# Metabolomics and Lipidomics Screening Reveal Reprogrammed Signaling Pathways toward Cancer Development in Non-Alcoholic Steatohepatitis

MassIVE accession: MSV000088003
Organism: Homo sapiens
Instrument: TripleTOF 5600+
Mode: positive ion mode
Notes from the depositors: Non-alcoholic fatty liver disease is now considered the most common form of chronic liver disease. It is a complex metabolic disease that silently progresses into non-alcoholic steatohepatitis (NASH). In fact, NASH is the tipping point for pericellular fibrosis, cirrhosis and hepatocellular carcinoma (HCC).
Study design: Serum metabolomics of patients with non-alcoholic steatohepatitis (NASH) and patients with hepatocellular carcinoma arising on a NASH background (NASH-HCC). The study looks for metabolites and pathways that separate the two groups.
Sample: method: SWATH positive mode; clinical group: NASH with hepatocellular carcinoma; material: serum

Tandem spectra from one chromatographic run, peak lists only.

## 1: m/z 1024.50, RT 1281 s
551.3040 [50] 557.3431 [51] 567.2894 [71] 569.3088 [73] 575.3697 [65] 595.3365 [59] 739.5275 [60] 796.5103 [58] 1001.6401 [50] 1004.3347 [50] 1006.6730 [100] 1007.5650 [50] 1009.6824 [50] 1014.5767 [53] 1015.6528 [72] 1016.6474 [69] 1020.5892 [49] 1021.6365 [63]

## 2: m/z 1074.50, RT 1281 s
575.3713 [77] 576.3745 [34] 589.3077 [43] 797.5370 [48] 1053.6287 [42] 1057.5911 [38] 1058.6152 [51] 1059.6816 [52] 1060.5824 [42] 1063.6713 [45] 1064.5200 [53] 1064.6031 [33] 1065.6899 [100] 1067.5171 [46] 1067.6863 [51] 1068.6874 [37] 1070.6976 [39] 1072.7942 [44]

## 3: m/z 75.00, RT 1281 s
51.0248 [2] 52.0334 [4] 53.0026 [12] 53.0394 [8] 57.0703 [2] 58.0301 [10] 59.0499 [100] 60.0479 [11] 60.0814 [4] 61.0279 [4] 61.0399 [4] 69.0459 [9] 70.0649 [3] 72.0824 [5] 73.0677 [2]

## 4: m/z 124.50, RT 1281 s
58.0645 [37] 59.0493 [78] 59.0705 [16] 65.0379 [31] 72.0811 [13] 73.0647 [23] 77.0375 [21] 79.0559 [19] 81.0677 [13] 91.0539 [14] 107.0810 [22] 108.0804 [22] 109.0760 [23] 118.0858 [100] 119.0834 [15] 120.0821 [16] 121.0281 [35] 122.0969 [34]

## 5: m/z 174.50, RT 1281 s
91.0537 [8] 105.0708 [9] 115.0554 [8] 117.0634 [9] 121.0281 [8] 133.0640 [8] 134.0970 [8] 135.0441 [8] 135.1169 [10] 149.0242 [28] 150.0304 [8] 152.1449 [8] 156.0789 [8] 157.0931 [8] 158.0983 [8] 158.1547 [100] 159.1557 [15] 162.1212 [11]

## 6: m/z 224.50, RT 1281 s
67.0538 [21] 93.0688 [33] 105.0679 [17] 119.0851 [18] 121.1015 [17] 135.0793 [18] 145.1011 [22] 149.0245 [95] 159.0674 [23] 161.1324 [21] 163.1485 [19] 203.1466 [26] 205.1605 [100] 207.1672 [22] 217.1073 [21] 219.1764 [26] 220.1827 [34] 221.1572 [28]

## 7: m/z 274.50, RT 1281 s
57.0689 [4] 67.0531 [3] 81.0686 [4] 93.0683 [2] 95.0850 [3] 121.0262 [3] 135.1155 [3] 149.0218 [100] 150.0253 [16] 201.0462 [2] 205.0839 [8] 245.2229 [2] 256.2619 [12] 256.3000 [4] 257.2717 [3] 263.2363 [3] 270.2773 [6]

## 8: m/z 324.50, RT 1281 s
81.0700 [52] 95.0848 [63] 109.1020 [44] 133.0986 [54] 149.1326 [44] 151.0983 [93] 197.9259 [43] 199.1704 [44] 279.2353 [60] 283.2686 [51] 291.2380 [46] 304.3039 [100] 309.2802 [68] 311.2471 [75] 311.3016 [75] 315.1762 [43] 315.2435 [43] 319.2850 [45]

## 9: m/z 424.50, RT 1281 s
133.0868 [38] 185.0792 [27] 239.1487 [100] 359.2919 [24] 373.3068 [25] 377.3228 [40] 385.3089 [49] 387.3220 [38] 389.3171 [24] 403.3216 [66] 404.3326 [30] 405.1565 [45] 405.3318 [41] 415.2882 [49] 417.3259 [24] 419.3124 [39] 421.3401 [85] 422.3496 [30]

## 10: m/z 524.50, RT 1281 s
473.3602 [35] 475.3843 [39] 493.3868 [33] 499.3775 [34] 501.3916 [86] 502.3976 [35] 503.3260 [100] 503.4038 [36] 504.3271 [35] 505.3259 [81] 506.3323 [32] 507.3467 [60] 509.3776 [68] 513.3559 [69] 514.3568 [34] 515.3690 [61] 517.3864 [70] 519.4011 [73]

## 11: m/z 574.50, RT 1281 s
279.2311 [45] 517.3900 [34] 519.4078 [29] 537.4177 [21] 550.6262 [28] 551.3683 [51] 552.3738 [26] 555.3508 [37] 557.3741 [100] 558.3737 [35] 559.3912 [86] 559.4639 [33] 560.3982 [34] 560.4722 [20] 561.4068 [38] 563.4221 [22] 570.4577 [23] 571.3383 [30]

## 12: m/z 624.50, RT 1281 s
355.0695 [46] 601.3899 [72] 603.4185 [69] 605.4351 [70] 607.4484 [59] 609.4674 [42] 610.1843 [56] 611.1852 [45] 611.3491 [55] 613.3237 [60] 614.4734 [53] 615.4500 [65] 617.4147 [100] 618.4315 [60] 619.4066 [76] 619.4810 [39] 620.4324 [58] 621.4167 [75]

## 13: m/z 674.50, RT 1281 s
184.0733 [100] 309.2780 [9] 647.3555 [22] 648.3587 [12] 650.4447 [9] 651.4354 [13] 657.4167 [11] 658.5095 [16] 659.4022 [9] 659.5048 [8] 661.4009 [17] 661.5275 [23] 662.5347 [10] 663.4317 [24] 664.3926 [21] 665.4225 [18] 669.4216 [8] 672.4521 [7]

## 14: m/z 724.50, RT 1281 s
184.0721 [79] 185.0751 [10] 309.2761 [6] 664.4648 [6] 680.4353 [13] 681.4430 [6] 682.4438 [4] 701.5576 [100] 702.5609 [57] 703.5672 [25] 704.5679 [10] 705.4138 [4] 711.4716 [4] 713.4804 [5] 715.4767 [4] 716.4730 [6] 719.5626 [6] 720.5592 [5]

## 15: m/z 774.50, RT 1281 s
162.9543 [3] 184.0720 [33] 185.0751 [6] 737.4495 [12] 738.4538 [5] 739.4403 [3] 756.5500 [7] 757.5454 [5] 758.5662 [100] 759.5699 [60] 760.5745 [26] 761.5771 [7] 766.5649 [5] 767.5527 [6] 768.5336 [3] 770.5132 [6] 771.5063 [4] 772.5768 [16]

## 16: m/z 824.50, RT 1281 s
184.0747 [31] 761.4549 [17] 762.4547 [8] 804.5519 [33] 805.5505 [20] 806.5739 [72] 807.5781 [40] 808.5831 [45] 809.5923 [25] 810.5840 [12] 811.5267 [13] 815.5407 [7] 816.5553 [8] 818.5082 [17] 819.5126 [7] 820.5284 [100] 821.5326 [50] 822.5378 [33]

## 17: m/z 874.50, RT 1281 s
575.5004 [46] 599.5072 [100] 600.5060 [53] 603.5350 [31] 739.5185 [26] 796.5314 [28] 852.5319 [35] 853.5345 [34] 854.4885 [26] 855.5339 [48] 856.5489 [46] 858.5179 [27] 859.5305 [56] 860.5241 [42] 861.5578 [35] 869.4727 [26] 870.5610 [36] 874.4964 [28]

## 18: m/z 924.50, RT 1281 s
625.5143 [78] 627.5344 [83] 901.5256 [100] 902.5327 [64] 903.4946 [48] 904.5085 [53] 905.4891 [44] 905.6021 [46] 906.5984 [40] 907.5374 [49] 908.5549 [73] 909.5615 [70] 913.4437 [43] 914.6431 [64] 915.4122 [44] 919.4971 [78] 920.4910 [46] 921.4998 [36]

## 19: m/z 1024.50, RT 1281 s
563.2951 [66] 569.3036 [72] 575.3827 [59] 796.5228 [65] 1001.5823 [80] 1002.3632 [79] 1002.6088 [82] 1003.6990 [60] 1005.6478 [60] 1006.6126 [85] 1006.6977 [71] 1007.6495 [76] 1008.6767 [100] 1011.3882 [58] 1012.6483 [58] 1018.6283 [56] 1020.5535 [80] 1022.6857 [80]

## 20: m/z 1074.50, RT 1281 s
513.3599 [38] 575.3591 [32] 595.3394 [35] 597.3499 [34] 739.5228 [41] 796.5284 [47] 1051.5574 [46] 1054.7046 [48] 1057.6835 [59] 1062.6852 [35] 1063.6172 [100] 1065.6371 [62] 1066.6277 [52] 1066.8007 [35] 1067.6239 [32] 1067.7218 [37] 1071.7994 [33] 1072.7145 [35]

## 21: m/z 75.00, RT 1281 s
51.0243 [3] 53.0026 [17] 53.0387 [8] 54.0438 [3] 55.0542 [3] 57.0714 [3] 58.0420 [3] 59.0490 [100] 60.0489 [6] 60.0808 [4] 61.0294 [12] 65.0400 [6] 69.0452 [9] 70.0643 [5] 72.0778 [5] 73.0642 [8]

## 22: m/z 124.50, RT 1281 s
58.0662 [42] 59.0500 [100] 65.0389 [47] 72.0822 [29] 73.0651 [44] 77.0396 [19] 79.0555 [16] 81.0711 [13] 91.0551 [15] 93.0628 [24] 106.0662 [13] 107.0732 [15] 108.0803 [12] 114.0915 [14] 118.0875 [73] 121.0284 [30] 121.0979 [15] 122.0969 [28]

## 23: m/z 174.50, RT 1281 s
57.0690 [12] 69.0687 [11] 81.0678 [12] 91.0547 [17] 102.0909 [14] 105.0692 [11] 117.0653 [11] 129.0709 [17] 135.0444 [11] 135.1062 [11] 149.0231 [46] 150.0285 [11] 157.0872 [13] 158.0973 [15] 158.1548 [100] 159.1588 [11] 162.1175 [20] 170.0972 [13]

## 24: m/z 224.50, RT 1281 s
79.0536 [17] 93.0664 [18] 119.0841 [20] 129.0681 [18] 133.1010 [17] 135.0795 [16] 145.0988 [16] 149.0222 [99] 159.0654 [25] 173.0796 [19] 204.1315 [18] 205.1567 [100] 206.1604 [16] 207.1608 [17] 217.1731 [20] 219.1751 [26] 220.1772 [25] 221.1566 [20]

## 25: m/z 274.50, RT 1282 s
57.0698 [5] 81.0706 [3] 95.0858 [4] 121.0299 [4] 123.1181 [2] 149.0238 [100] 150.0276 [11] 205.0837 [7] 245.2280 [2] 256.2667 [9] 256.2983 [4] 263.2370 [3] 270.2794 [6]

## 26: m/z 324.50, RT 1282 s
133.0967 [61] 147.0790 [59] 151.0973 [97] 161.1356 [42] 173.1322 [45] 249.1838 [44] 269.2161 [48] 291.2337 [78] 301.1392 [51] 304.2980 [100] 307.2603 [60] 309.2793 [63] 310.2120 [42] 311.2601 [56] 315.1786 [56] 317.2575 [57] 319.2846 [49] 321.3021 [50]

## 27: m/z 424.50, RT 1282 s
133.0867 [32] 239.1486 [95] 361.3053 [32] 377.3171 [34] 384.0797 [30] 385.3058 [53] 387.3229 [31] 389.3099 [26] 401.3052 [37] 403.3255 [87] 404.3272 [33] 405.1581 [50] 405.3297 [64] 407.3228 [25] 415.2960 [82] 419.3163 [50] 421.3404 [100] 422.3354 [49]

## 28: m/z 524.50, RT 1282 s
473.3625 [44] 475.3815 [47] 491.3744 [44] 493.3895 [36] 499.3788 [40] 501.3921 [97] 502.3979 [38] 503.3262 [100] 503.4043 [48] 504.3313 [40] 505.3322 [76] 507.3446 [73] 509.3769 [66] 513.3549 [80] 515.3704 [73] 517.3874 [82] 519.4039 [79] 521.4160 [40]

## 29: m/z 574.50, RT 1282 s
279.2321 [44] 517.3900 [41] 519.4039 [41] 537.4120 [28] 550.6308 [25] 551.3671 [54] 552.3696 [25] 555.3469 [43] 557.3742 [90] 558.3758 [39] 559.3912 [100] 559.4698 [30] 560.3940 [36] 560.4698 [24] 561.4081 [34] 563.4211 [25] 567.2861 [25] 571.3372 [31]

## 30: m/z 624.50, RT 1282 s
601.3890 [97] 603.4107 [84] 605.4268 [88] 606.4335 [57] 607.4402 [99] 610.1783 [66] 611.1770 [45] 611.3237 [100] 613.3295 [76] 614.4807 [67] 615.4454 [74] 617.3829 [72] 617.4545 [46] 618.3809 [54] 619.4037 [84] 619.4755 [48] 620.4149 [63] 621.4163 [96]
